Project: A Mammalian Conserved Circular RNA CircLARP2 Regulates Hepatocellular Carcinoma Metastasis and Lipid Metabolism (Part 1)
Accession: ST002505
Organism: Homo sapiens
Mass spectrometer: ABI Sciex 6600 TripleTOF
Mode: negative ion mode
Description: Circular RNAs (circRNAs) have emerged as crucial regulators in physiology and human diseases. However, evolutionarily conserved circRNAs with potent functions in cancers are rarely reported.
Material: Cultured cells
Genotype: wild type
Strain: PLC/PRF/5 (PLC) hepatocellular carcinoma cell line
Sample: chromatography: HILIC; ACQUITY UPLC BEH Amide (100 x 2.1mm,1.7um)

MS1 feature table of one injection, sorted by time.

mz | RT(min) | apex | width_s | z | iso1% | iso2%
318.079 | 6.71 | 8.9e2 | 7 | - | - | -
371.190 | 6.72 | 2.1e3 | 3 | 1 | 17 | -
259.007 | 6.72 | 1.7e3 | 7 | - | - | -
550.058 | 6.72 | 1.1e3 | 4 | - | - | -
510.124 | 6.72 | 8.9e2 | 5 | - | - | -
338.058 | 6.72 | 8.8e2 | 6 | - | - | -
152.035 | 6.72 | 8.6e2 | 32 | - | - | -
257.079 | 6.73 | 3.4e3 | 4 | - | - | -
241.010 | 6.73 | 2.8e3 | 4 | - | - | -
311.097 | 6.73 | 2.1e3 | 5 | - | - | -
85.030 | 6.73 | 1.3e3 | 10 | - | - | -
806.132 | 6.73 | 1.3e3 | 5 | 1 | 49 | -
138.019 | 6.73 | 1.1e3 | 39 | - | - | -
103.040 | 6.73 | 1.0e3 | 10 | - | - | -
784.150 | 6.74 | 5.2e3 | 4 | 1 | 29 | 10
445.156 | 6.74 | 2.3e3 | 4 | - | - | -
269.059 | 6.74 | 1.8e3 | 3 | - | - | -
430.109 | 6.74 | 1.7e3 | 4 | - | - | -
306.075 | 6.74 | 1.4e3 | 15 | - | - | -
211.083 | 6.74 | 1.4e3 | 7 | - | - | -
248.972 | 6.74 | 1.2e3 | 36 | - | - | -
188.985 | 6.74 | 1.1e3 | 7 | - | - | -
260.262 | 6.74 | 9.7e2 | 5 | - | - | -
452.093 | 6.74 | 9.4e2 | 5 | - | - | -
145.059 | 6.76 | 1.5e3 | 6 | - | - | -
101.023 | 6.76 | 1.0e3 | 8 | - | - | -
331.042 | 6.77 | 4.7e3 | 4 | - | - | -
332.166 | 6.77 | 1.9e3 | 3 | - | - | -
301.062 | 6.77 | 1.9e3 | 5 | - | - | -
288.122 | 6.78 | 1.3e3 | 5 | - | - | -
472.239 | 6.79 | 6.1e3 | 4 | 1 | 27 | -
503.127 | 6.79 | 2.9e3 | 6 | 1 | 18 | -
767.367 | 6.79 | 1.8e3 | 4 | 1 | 51 | 18
686.099 | 6.80 | 2.9e3 | 4 | 1 | 27 | -
209.024 | 6.80 | 2.2e3 | 3 | - | - | -
633.083 | 6.80 | 2.2e3 | 4 | 1 | 30 | -
432.211 | 6.80 | 1.3e3 | 8 | - | - | -
655.069 | 6.80 | 1.1e3 | 4 | - | - | -
165.041 | 6.82 | 1.3e3 | 23 | - | - | -
421.156 | 6.83 | 2.8e3 | 4 | - | - | -
490.219 | 6.83 | 2.6e3 | 4 | 1 | 26 | -
217.003 | 6.83 | 2.5e3 | 38 | 1 | 10 | -
137.035 | 6.83 | 2.3e3 | 19 | - | - | -
696.141 | 6.83 | 2.0e3 | 4 | - | - | -
508.105 | 6.83 | 9.9e2 | 4 | - | - | -
429.213 | 6.84 | 6.1e3 | 8 | 1 | 18 | -
373.138 | 6.84 | 1.1e3 | 3 | - | - | -
696.404 | 6.85 | 1.8e3 | 5 | - | - | -
384.057 | 6.85 | 1.7e3 | 5 | - | - | -
307.111 | 6.85 | 1.5e3 | 4 | - | - | -
187.108 | 6.85 | 9.1e2 | 4 | - | - | -
217.083 | 6.87 | 5.5e3 | 7 | - | - | -
199.071 | 6.87 | 2.1e3 | 6 | - | - | -
142.050 | 6.87 | 1.4e3 | 6 | - | - | -
515.235 | 6.87 | 1.4e3 | 5 | 1 | 29 | -
247.041 | 6.88 | 2.4e3 | 8 | - | - | -
93.046 | 6.88 | 2.1e3 | 17 | - | - | -
136.051 | 6.89 | 1.0e3 | 17 | - | - | -
656.048 | 6.89 | 1.0e3 | 3 | - | - | -
634.071 | 6.90 | 2.3e3 | 4 | - | - | -
685.387 | 6.90 | 2.2e3 | 4 | 1 | 32 | -
671.328 | 6.90 | 2.2e3 | 8 | - | - | -
177.034 | 6.92 | 4.6e3 | 4 | - | - | -
685.393 | 6.92 | 2.5e3 | 7 | 1 | 29 | -
773.384 | 6.92 | 1.2e3 | 5 | - | - | -
501.219 | 6.92 | 9.9e2 | 7 | - | - | -
489.232 | 6.92 | 9.8e2 | 4 | - | - | -
259.019 | 6.93 | 1.9e3 | 7 | - | - | -
610.060 | 6.93 | 1.4e3 | 6 | - | - | -
110.072 | 6.93 | 1.1e3 | 17 | - | - | -
450.081 | 6.94 | 1.5e3 | 4 | - | - | -
402.148 | 6.94 | 1.3e3 | 9 | - | - | -
254.993 | 6.95 | 2.6e3 | 4 | - | - | -
392.092 | 6.95 | 2.2e3 | 6 | - | - | -
288.083 | 6.95 | 1.5e3 | 4 | - | - | -
310.078 | 6.95 | 1.3e3 | 9 | - | - | -
382.133 | 6.95 | 8.9e2 | 4 | - | - | -
331.113 | 6.97 | 5.7e3 | 12 | 1 | 18 | -
321.130 | 6.97 | 3.1e3 | 10 | 1 | 16 | -
392.097 | 6.97 | 2.3e3 | 5 | - | - | -
239.040 | 6.97 | 2.2e3 | 7 | 1 | 12 | -
484.167 | 6.97 | 1.8e3 | 5 | 1 | 24 | -
402.154 | 6.97 | 1.2e3 | 7 | - | - | -
76.970 | 6.98 | 3.2e3 | 35 | - | - | -
411.198 | 6.98 | 1.0e3 | 6 | - | - | -
563.033 | 6.99 | 1.8e3 | 5 | 1 | 20 | -
383.118 | 6.99 | 1.4e3 | 5 | - | - | -
680.296 | 6.99 | 1.1e3 | 4 | - | - | -
238.997 | 6.99 | 8.9e2 | 5 | - | - | -
458.224 | 7.00 | 6.4e3 | 5 | 1 | 23 | 5
607.183 | 7.00 | 3.6e3 | 5 | 1 | 20 | -
580.166 | 7.00 | 1.8e3 | 5 | 1 | 24 | 39
396.114 | 7.02 | 6.7e3 | 5 | - | - | -
462.182 | 7.02 | 5.9e3 | 5 | 1 | 24 | 6
272.054 | 7.02 | 5.2e3 | 12 | - | - | -
229.083 | 7.02 | 3.2e3 | 5 | - | - | -
269.072 | 7.02 | 3.2e3 | 5 | - | - | -
134.018 | 7.02 | 1.5e3 | 23 | - | - | -
561.140 | 7.02 | 1.1e3 | 4 | 1 | 33 | -
171.006 | 7.03 | 3.8e3 | 8 | - | - | -
